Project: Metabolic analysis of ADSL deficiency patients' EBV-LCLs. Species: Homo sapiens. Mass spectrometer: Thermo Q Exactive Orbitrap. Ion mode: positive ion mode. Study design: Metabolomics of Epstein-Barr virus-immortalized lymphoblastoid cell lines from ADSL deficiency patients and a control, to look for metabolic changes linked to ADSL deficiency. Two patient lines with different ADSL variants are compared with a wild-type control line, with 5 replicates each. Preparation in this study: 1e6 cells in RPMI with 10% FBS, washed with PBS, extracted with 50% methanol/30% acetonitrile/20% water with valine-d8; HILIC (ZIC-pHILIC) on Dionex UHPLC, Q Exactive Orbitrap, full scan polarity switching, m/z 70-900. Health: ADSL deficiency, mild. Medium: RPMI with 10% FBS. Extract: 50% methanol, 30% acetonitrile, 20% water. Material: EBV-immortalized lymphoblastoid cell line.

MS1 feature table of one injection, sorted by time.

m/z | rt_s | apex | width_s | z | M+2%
124.041 | 948 | 1.1e5 | 23 | - | -
161.092 | 948 | 1.1e5 | 282 | - | -
155.107 | 948 | 9.4e4 | 182 | - | -
251.164 | 948 | 9.0e4 | 88 | - | -
184.133 | 948 | 8.7e4 | 22 | - | -
150.128 | 948 | 8.6e4 | 129 | - | -
124.076 | 948 | 8.5e4 | 243 | - | -
187.097 | 948 | 8.4e4 | 15 | - | -
276.196 | 949 | 3.0e5 | 398 | - | -
157.109 | 949 | 1.0e5 | 9 | - | -
154.044 | 949 | 8.7e4 | 79 | - | -
196.097 | 949 | 8.5e4 | 185 | - | -
709.647 | 951 | 3.1e5 | 18 | - | -
140.021 | 951 | 1.5e5 | 229 | - | -
158.096 | 951 | 1.1e5 | 361 | - | -
112.039 | 951 | 8.5e4 | 28 | - | -
175.097 | 952 | 2.1e5 | 10 | - | -
344.228 | 955 | 3.2e5 | 415 | - | -
257.933 | 955 | 9.6e4 | 10 | - | -
223.096 | 955 | 9.6e4 | 233 | - | -
408.368 | 957 | 8.3e4 | 22 | - | -
712.219 | 958 | 1.3e5 | 27 | - | -
128.082 | 958 | 9.6e4 | 209 | - | -
105.954 | 958 | 8.8e4 | 207 | - | -
140.071 | 960 | 1.0e5 | 53 | - | -
113.071 | 960 | 9.4e4 | 132 | - | -
98.984 | 961 | 4.3e5 | 14 | - | -
260.880 | 961 | 1.5e5 | 195 | - | -
189.135 | 963 | 4.8e5 | 14 | - | -
134.081 | 965 | 1.4e5 | 185 | - | -
405.200 | 971 | 2.1e5 | 123 | - | -
85.051 | 972 | 9.5e4 | 260 | - | -
286.201 | 975 | 9.2e4 | 265 | - | -
241.144 | 975 | 8.9e4 | 116 | - | -
173.092 | 976 | 1.9e5 | 329 | - | -
337.899 | 976 | 1.7e5 | 14 | - | -
228.084 | 976 | 1.2e5 | 118 | - | -
180.044 | 977 | 1.0e6 | 295 | - | -
123.040 | 977 | 6.7e5 | 255 | - | -
241.155 | 977 | 5.7e5 | 399 | - | -
98.984 | 977 | 4.3e5 | 19 | - | -
332.999 | 977 | 2.4e5 | 312 | - | -
158.081 | 977 | 2.3e5 | 393 | - | -
157.029 | 977 | 2.2e5 | 277 | - | -
168.123 | 977 | 1.4e5 | 62 | - | -
181.122 | 977 | 1.3e5 | 264 | - | -
188.128 | 977 | 1.3e5 | 292 | - | -
200.128 | 977 | 1.1e5 | 289 | - | -
168.066 | 977 | 9.7e4 | 73 | - | -
156.066 | 977 | 9.4e4 | 11 | - | -
141.051 | 983 | 1.9e5 | 211 | - | -
172.133 | 984 | 9.8e4 | 275 | - | -
218.186 | 985 | 1.0e6 | 46 | 1 | -
140.070 | 985 | 9.2e4 | 31 | - | -
197.117 | 986 | 1.6e5 | 206 | - | -
186.113 | 986 | 1.4e5 | 154 | - | -
256.166 | 989 | 2.4e5 | 324 | - | -
98.984 | 993 | 4.3e5 | 13 | - | -
710.506 | 993 | 1.5e5 | 15 | - | -
212.106 | 995 | 1.9e5 | 112 | - | -
360.047 | 995 | 1.3e5 | 283 | - | -
173.081 | 995 | 1.3e5 | 64 | - | -
223.133 | 995 | 9.5e4 | 143 | - | -
358.050 | 1000 | 1.4e5 | 269 | - | -
129.127 | 1000 | 8.4e4 | 102 | - | -
160.181 | 1002 | 1.9e5 | 242 | - | -
226.068 | 1002 | 1.5e5 | 121 | - | -
193.095 | 1002 | 1.3e5 | 108 | - | -
318.264 | 1002 | 9.9e4 | 79 | - | -
164.067 | 1007 | 7.4e5 | 294 | - | -
112.120 | 1007 | 9.7e4 | 135 | - | -
97.991 | 1008 | 8.1e5 | 298 | - | -
98.984 | 1008 | 4.0e5 | 9 | - | -
262.144 | 1008 | 8.4e4 | 66 | - | -
320.243 | 1009 | 2.1e5 | 261 | - | -
332.005 | 1011 | 2.4e5 | 333 | - | -
212.128 | 1011 | 1.4e5 | 36 | - | -
140.071 | 1011 | 8.9e4 | 14 | - | -
212.087 | 1012 | 1.7e5 | 61 | - | -
115.075 | 1012 | 8.5e4 | 123 | - | -
98.984 | 1019 | 4.0e5 | 8 | - | -
212.085 | 1025 | 2.0e5 | 109 | - | -
175.108 | 1025 | 8.4e4 | 57 | - | -
183.102 | 1026 | 1.1e5 | 163 | - | -
710.506 | 1031 | 1.4e5 | 22 | - | -
306.254 | 1031 | 9.5e4 | 128 | - | -
98.984 | 1032 | 4.2e5 | 17 | - | -
269.111 | 1036 | 8.9e4 | 57 | - | -
139.050 | 1039 | 1.3e5 | 66 | - | -
827.754 | 1039 | 8.7e4 | 10 | - | -
166.065 | 1040 | 1.2e5 | 246 | - | -
217.118 | 1041 | 1.2e5 | 321 | - | -
250.051 | 1046 | 5.7e5 | 107 | - | -
98.984 | 1050 | 4.3e5 | 10 | - | -
218.110 | 1051 | 1.3e5 | 229 | - | -
177.055 | 1051 | 1.3e5 | 146 | - | -
167.082 | 1051 | 1.1e5 | 18 | - | -
231.084 | 1051 | 8.4e4 | 90 | - | -
140.071 | 1051 | 8.3e4 | 44 | - | -
114.091 | 1053 | 1.1e6 | 144 | - | -
111.117 | 1053 | 9.5e5 | 403 | - | -
143.040 | 1054 | 2.1e5 | 130 | - | -
173.081 | 1054 | 1.1e5 | 50 | - | -
236.113 | 1055 | 1.6e5 | 275 | - | -
155.082 | 1058 | 1.0e5 | 197 | - | -
348.029 | 1060 | 1.4e5 | 240 | - | -
621.569 | 1060 | 1.3e5 | 33 | - | -
167.082 | 1061 | 9.3e4 | 20 | - | -
146.165 | 1064 | 1.6e5 | 222 | - | -
89.107 | 1067 | 1.7e5 | 40 | - | -
106.972 | 1073 | 7.4e5 | 6 | - | -
137.984 | 1073 | 5.3e5 | 37 | - | -
98.984 | 1074 | 3.1e5 | 13 | - | -
122.006 | 1074 | 1.1e5 | 25 | - | -
167.079 | 1074 | 9.2e4 | 23 | - | -
177.976 | 1074 | 8.8e4 | 11 | - | -
215.125 | 1075 | 5.2e5 | 35 | - | -
173.078 | 1075 | 2.3e5 | 30 | - | -
179.010 | 1075 | 9.2e4 | 68 | - | -
96.957 | 1077 | 1.9e5 | 18 | - | -
128.913 | 1077 | 1.6e5 | 5 | - | -
203.956 | 1078 | 4.1e5 | 29 | - | -
136.950 | 1078 | 3.4e5 | 28 | - | -
140.971 | 1078 | 2.6e5 | 28 | - | -
273.167 | 1078 | 2.5e5 | 40 | - | -
349.183 | 1078 | 1.4e5 | 10 | - | -
120.972 | 1078 | 1.2e5 | 16 | - | -
352.984 | 1078 | 8.6e4 | 37 | - | -
350.230 | 1078 | 8.5e4 | 28 | - | -
201.110 | 1079 | 9.8e4 | 16 | - | -
117.139 | 1079 | 8.5e4 | 32 | - | -
202.922 | 1080 | 1.1e6 | 25 | - | -
212.033 | 1080 | 8.0e5 | 18 | - | -
226.904 | 1080 | 2.6e5 | 23 | - | -
374.857 | 1080 | 2.4e5 | 18 | - | -
234.903 | 1080 | 2.1e5 | 15 | - | -
305.157 | 1080 | 1.5e5 | 28 | - | -
393.209 | 1080 | 1.0e5 | 26 | - | -
316.188 | 1080 | 9.0e4 | 4 | - | -
243.120 | 1080 | 8.7e4 | 19 | - | -
268.893 | 1082 | 5.4e5 | 24 | - | -
162.929 | 1082 | 3.8e5 | 29 | - | -
350.987 | 1082 | 2.7e5 | 32 | - | -
168.938 | 1082 | 2.6e5 | 7 | - | -
128.995 | 1082 | 2.3e5 | 7 | - | -
186.944 | 1082 | 2.3e5 | 25 | - | -
166.975 | 1082 | 1.9e5 | 19 | - | -
180.964 | 1082 | 1.6e5 | 26 | - | -
204.923 | 1082 | 1.5e5 | 20 | - | -
358.880 | 1082 | 1.0e5 | 28 | - | -
873.803 | 1082 | 8.8e4 | 9 | - | -
128.913 | 1083 | 4.5e5 | 9 | - | -
308.886 | 1083 | 3.8e5 | 21 | - | -
128.944 | 1083 | 2.8e5 | 10 | - | -
128.964 | 1083 | 2.2e5 | 14 | - | -
226.937 | 1083 | 1.8e5 | 24 | - | -
140.068 | 1083 | 1.8e5 | 28 | - | -
253.059 | 1083 | 1.8e5 | 16 | - | -
252.025 | 1083 | 1.6e5 | 10 | - | -
359.922 | 1083 | 1.5e5 | 10 | - | -
831.811 | 1083 | 1.4e5 | 6 | - | -
253.962 | 1083 | 1.4e5 | 14 | - | -
248.931 | 1083 | 1.2e5 | 8 | - | -
486.838 | 1084 | 9.6e5 | 13 | - | -
676.811 | 1084 | 6.5e5 | 11 | - | -
239.089 | 1084 | 4.9e5 | 29 | - | -
698.793 | 1084 | 4.0e5 | 13 | - | -
636.793 | 1084 | 3.8e5 | 11 | - | -
256.059 | 1084 | 2.3e5 | 21 | - | -
658.774 | 1084 | 2.1e5 | 11 | - | -
789.821 | 1084 | 2.0e5 | 10 | - | -
296.051 | 1084 | 1.4e5 | 16 | - | -
266.897 | 1084 | 1.4e5 | 19 | - | -
590.855 | 1084 | 1.2e5 | 4 | - | -
705.838 | 1084 | 1.1e5 | 11 | - | -
206.943 | 1084 | 1.0e5 | 33 | - | -
216.129 | 1084 | 9.7e4 | 5 | - | -
601.846 | 1084 | 9.6e4 | 6 | - | -
199.094 | 1084 | 9.2e4 | 13 | - | -
314.903 | 1085 | 1.0e6 | 14 | - | -
552.811 | 1085 | 8.5e5 | 11 | - | -
592.829 | 1085 | 8.3e5 | 11 | - | -
738.811 | 1085 | 6.6e5 | 13 | - | -
530.829 | 1085 | 6.2e5 | 13 | - | -
884.794 | 1085 | 6.1e5 | 11 | - | -
822.793 | 1085 | 4.4e5 | 11 | - | -
420.867 | 1085 | 4.3e5 | 13 | - | -
862.812 | 1085 | 3.5e5 | 10 | - | -
102.974 | 1085 | 2.7e5 | 14 | - | -
782.774 | 1085 | 2.1e5 | 7 | - | -
229.141 | 1085 | 1.8e5 | 18 | - | -
769.811 | 1085 | 1.8e5 | 9 | - | -
152.948 | 1085 | 1.6e5 | 25 | - | -
685.829 | 1085 | 1.6e5 | 10 | - | -
804.757 | 1085 | 1.6e5 | 14 | - | -
643.838 | 1085 | 1.5e5 | 9 | - | -
727.820 | 1085 | 1.4e5 | 10 | - | -
142.967 | 1085 | 1.3e5 | 14 | - | -
696.820 | 1085 | 1.1e5 | 9 | - | -
484.896 | 1085 | 9.6e4 | 18 | - | -
612.838 | 1085 | 9.2e4 | 9 | - | -
169.980 | 1087 | 9.0e5 | 18 | - | -
778.830 | 1087 | 7.1e5 | 14 | - | -
209.973 | 1087 | 6.9e5 | 16 | - | -
147.998 | 1087 | 6.7e5 | 20 | - | -
104.008 | 1087 | 5.7e5 | 18 | - | -
614.811 | 1087 | 4.6e5 | 13 | - | -
185.115 | 1087 | 3.9e5 | 19 | - | -
354.895 | 1087 | 3.5e5 | 14 | - | -
186.957 | 1087 | 3.4e5 | 13 | - | -
157.084 | 1087 | 3.4e5 | 21 | - | -
398.885 | 1087 | 2.9e5 | 13 | - | -
168.940 | 1087 | 2.9e5 | 11 | - | -
348.990 | 1087 | 2.7e5 | 30 | - | -
592.803 | 1087 | 2.4e5 | 10 | - | -
168.953 | 1087 | 2.4e5 | 18 | - | -
760.793 | 1087 | 2.3e5 | 13 | - | -
674.838 | 1087 | 2.2e5 | 9 | - | -
842.803 | 1087 | 2.0e5 | 10 | - | -
747.830 | 1087 | 1.6e5 | 8 | - | -
168.952 | 1087 | 1.6e5 | 15 | - | -
171.099 | 1087 | 1.6e5 | 16 | - | -
168.934 | 1087 | 1.4e5 | 9 | - | -
190.954 | 1087 | 1.4e5 | 16 | - | -
853.793 | 1087 | 1.2e5 | 9 | - | -
508.847 | 1088 | 1.1e6 | 14 | - | -
128.970 | 1088 | 5.0e5 | 9 | - | -
168.939 | 1088 | 3.0e5 | 14 | - | -
758.820 | 1088 | 2.4e5 | 11 | - | -
234.908 | 1088 | 2.3e5 | 10 | - | -
310.207 | 1088 | 2.2e5 | 26 | - | -
720.775 | 1088 | 2.0e5 | 11 | - | -
128.929 | 1088 | 2.0e5 | 10 | - | -
128.980 | 1088 | 1.8e5 | 7 | - | -
571.850 | 1088 | 1.7e5 | 11 | - | -
811.803 | 1088 | 1.4e5 | 10 | - | -
414.849 | 1088 | 1.4e5 | 21 | - | -
261.131 | 1088 | 1.4e5 | 25 | - | -
236.933 | 1088 | 1.2e5 | 11 | - | -
302.905 | 1088 | 1.1e5 | 9 | - | -
128.969 | 1089 | 1.0e6 | 14 | - | -
128.938 | 1089 | 8.6e5 | 10 | - | -
128.945 | 1089 | 7.8e5 | 10 | - | -
128.960 | 1089 | 7.5e5 | 15 | - | -
128.940 | 1089 | 5.3e5 | 7 | - | -
128.963 | 1089 | 4.8e5 | 11 | - | -
320.904 | 1089 | 2.9e5 | 15 | - | -
186.912 | 1089 | 2.3e5 | 21 | - | -
242.914 | 1089 | 2.1e5 | 20 | - | -
168.968 | 1089 | 1.7e5 | 11 | - | -
227.125 | 1089 | 1.7e5 | 25 | - | -
342.886 | 1089 | 1.6e5 | 9 | - | -
292.908 | 1089 | 1.6e5 | 21 | - | -
168.923 | 1089 | 1.5e5 | 6 | - | -
663.847 | 1089 | 1.3e5 | 10 | - | -
234.955 | 1089 | 1.3e5 | 16 | - | -
234.933 | 1089 | 1.2e5 | 13 | - | -
234.880 | 1089 | 1.2e5 | 10 | - | -
885.796 | 1089 | 1.0e5 | 9 | - | -
655.832 | 1089 | 9.5e4 | 11 | - | -
128.915 | 1090 | 2.7e5 | 10 | - | -
732.803 | 1090 | 2.4e5 | 11 | - | -
128.912 | 1090 | 2.3e5 | 8 | - | -
586.821 | 1090 | 2.2e5 | 11 | - | -
754.784 | 1090 | 1.3e5 | 8 | - | -
488.869 | 1090 | 1.0e5 | 10 | - | -
543.860 | 1090 | 9.3e4 | 6 | - | -
396.848 | 1092 | 5.5e5 | 11 | - | -
462.820 | 1092 | 2.9e5 | 10 | - | -
128.972 | 1092 | 1.7e5 | 16 | - | -
524.821 | 1092 | 1.6e5 | 8 | - | -
670.802 | 1092 | 1.5e5 | 13 | - | -
330.876 | 1092 | 1.4e5 | 10 | 3 | -
794.803 | 1092 | 1.2e5 | 6 | - | -
356.856 | 1093 | 8.5e5 | 11 | - | -
502.839 | 1093 | 3.9e5 | 11 | - | -
648.821 | 1093 | 3.1e5 | 10 | - | -
458.875 | 1093 | 2.8e5 | 11 | - | -
440.839 | 1093 | 2.8e5 | 11 | - | -
710.821 | 1093 | 2.4e5 | 11 | - | -
816.785 | 1093 | 1.8e5 | 9 | - | -
568.784 | 1093 | 1.3e5 | 10 | - | -
692.783 | 1093 | 1.2e5 | 5 | - | -
257.136 | 1093 | 9.5e4 | 14 | - | -
396.874 | 1094 | 1.1e6 | 11 | - | -
542.857 | 1094 | 8.6e5 | 11 | - | -
418.857 | 1094 | 6.4e5 | 10 | - | -
480.857 | 1094 | 5.8e5 | 10 | - | -
564.839 | 1094 | 5.2e5 | 10 | - | -
128.940 | 1094 | 3.4e5 | 5 | - | -
626.839 | 1094 | 3.1e5 | 10 | - | -
228.007 | 1094 | 1.8e5 | 14 | - | -
144.932 | 1094 | 1.8e5 | 14 | - | -
314.890 | 1094 | 1.4e5 | 8 | - | -
608.802 | 1094 | 1.1e5 | 11 | - | -
374.867 | 1094 | 1.0e5 | 10 | - | -
324.859 | 1094 | 9.9e4 | 13 | - | -
398.873 | 1094 | 9.2e4 | 19 | - | -
228.910 | 1095 | 8.9e5 | 10 | - | -
224.912 | 1095 | 6.7e5 | 10 | - | -
374.892 | 1095 | 2.8e5 | 10 | - | -
412.823 | 1095 | 1.7e5 | 8 | - | -
642.812 | 1095 | 1.3e5 | 8 | - | -
518.812 | 1095 | 1.3e5 | 6 | - | -
84.911 | 1095 | 1.2e5 | 14 | - | -
478.794 | 1095 | 1.2e5 | 8 | - | -
664.795 | 1095 | 9.9e4 | 8 | - | -
748.776 | 1095 | 9.0e4 | 5 | - | -
456.812 | 1095 | 8.6e4 | 6 | - | -
151.123 | 1095 | 8.3e4 | 11 | - | -
558.831 | 1097 | 3.0e5 | 9 | - | -
372.830 | 1097 | 3.0e5 | 10 | - | -
580.813 | 1097 | 1.8e5 | 8 | - | -
284.867 | 1097 | 1.7e5 | 9 | - | -
474.849 | 1097 | 1.3e5 | 9 | - | -
306.858 | 1098 | 9.1e5 | 9 | - | -
350.848 | 1098 | 6.6e5 | 9 | - | -
412.848 | 1098 | 4.0e5 | 9 | - | -
496.831 | 1098 | 2.3e5 | 8 | - | -
434.831 | 1098 | 1.9e5 | 9 | - | -
180.904 | 1098 | 1.4e5 | 11 | - | -
308.856 | 1098 | 1.1e5 | 9 | - | -
160.893 | 1098 | 8.5e4 | 11 | - | -
352.846 | 1098 | 8.4e4 | 8 | - | -
328.866 | 1099 | 7.2e5 | 10 | - | -
284.876 | 1099 | 3.4e5 | 9 | - | -
574.805 | 1099 | 2.0e5 | 9 | - | -
388.803 | 1099 | 1.6e5 | 6 | - | -
240.886 | 1099 | 1.2e5 | 10 | - | -
512.805 | 1099 | 1.2e5 | 9 | - | -
450.804 | 1099 | 1.2e5 | 8 | - | -
368.820 | 1099 | 1.0e5 | 6 | - | -
202.892 | 1101 | 5.0e5 | 13 | - | -
244.884 | 1101 | 4.6e5 | 11 | - | -
366.822 | 1101 | 3.8e5 | 10 | - | -
322.832 | 1101 | 3.8e5 | 10 | - | -
428.822 | 1101 | 2.8e5 | 9 | - | -
218.896 | 1101 | 2.8e5 | 13 | - | -
306.884 | 1101 | 2.0e5 | 11 | - | -
330.864 | 1101 | 1.4e5 | 9 | - | -
390.866 | 1101 | 1.2e5 | 11 | - | -
528.778 | 1101 | 1.0e5 | 13 | - | -
156.945 | 1101 | 9.6e4 | 20 | - | -
324.830 | 1101 | 9.0e4 | 8 | - | -
344.840 | 1102 | 4.9e5 | 11 | - | -
122.946 | 1102 | 4.2e5 | 16 | - | -
284.837 | 1102 | 3.6e5 | 14 | - | -
80.954 | 1102 | 3.0e5 | 19 | - | -
178.903 | 1102 | 1.9e5 | 24 | - | -
300.841 | 1102 | 1.3e5 | 11 | - | -
590.779 | 1102 | 1.3e5 | 9 | - | -
346.838 | 1102 | 1.2e5 | 10 | - | -
490.822 | 1102 | 1.1e5 | 9 | - | -
218.866 | 1103 | 3.8e5 | 11 | - | -
79.990 | 1103 | 2.5e5 | 18 | - | -
382.796 | 1103 | 2.2e5 | 11 | - | -
628.734 | 1103 | 1.0e5 | 10 | - | -
384.794 | 1103 | 8.7e4 | 10 | - | -
544.752 | 1103 | 8.6e4 | 10 | - | -
166.117 | 1103 | 8.5e4 | 94 | - | -
298.813 | 1104 | 9.8e5 | 11 | - | -
260.858 | 1104 | 6.5e5 | 11 | - | -
360.814 | 1104 | 3.7e5 | 10 | - | -
444.796 | 1104 | 2.1e5 | 11 | - | -
338.806 | 1104 | 2.1e5 | 13 | - | -
262.856 | 1104 | 1.5e5 | 13 | - | -
278.830 | 1104 | 1.2e5 | 10 | - | -
362.812 | 1104 | 1.2e5 | 9 | - | -
164.898 | 1104 | 1.2e5 | 14 | - | -
606.753 | 1104 | 1.1e5 | 12 | - | -
506.797 | 1104 | 1.0e5 | 9 | - | -
354.780 | 1104 | 8.9e4 | 8 | - | -
300.850 | 1104 | 8.4e4 | 11 | - | -
96.928 | 1106 | 9.7e5 | 13 | - | -
276.831 | 1106 | 4.5e5 | 10 | - | -
138.919 | 1106 | 3.9e5 | 11 | - | -
234.870 | 1106 | 3.0e5 | 17 | - | -
300.811 | 1106 | 2.7e5 | 10 | - | -
314.787 | 1106 | 2.1e5 | 9 | - | -
322.858 | 1106 | 2.0e5 | 13 | - | -
376.788 | 1106 | 1.6e5 | 9 | - | -
460.770 | 1106 | 1.4e5 | 12 | - | -
160.908 | 1106 | 1.3e5 | 13 | - | -
398.770 | 1106 | 1.2e5 | 9 | - | -
196.878 | 1106 | 9.9e4 | 17 | - | -
406.840 | 1106 | 9.5e4 | 13 | - | -
422.814 | 1106 | 9.3e4 | 11 | - | -
232.842 | 1107 | 3.8e5 | 10 | - | -
251.054 | 1107 | 3.2e5 | 24 | - | -
194.877 | 1107 | 2.5e5 | 14 | - | -
153.958 | 1107 | 2.2e5 | 15 | - | -
156.042 | 1107 | 2.0e5 | 22 | - | -
326.181 | 1107 | 1.7e5 | 22 | - | -
338.832 | 1107 | 1.6e5 | 10 | - | -
180.872 | 1107 | 1.5e5 | 10 | - | -
234.840 | 1107 | 1.4e5 | 9 | - | -
158.922 | 1107 | 1.3e5 | 18 | - | -
250.843 | 1107 | 1.2e5 | 12 | - | -
235.903 | 1107 | 9.0e4 | 13 | - | -
378.786 | 1107 | 8.5e4 | 5 | - | -
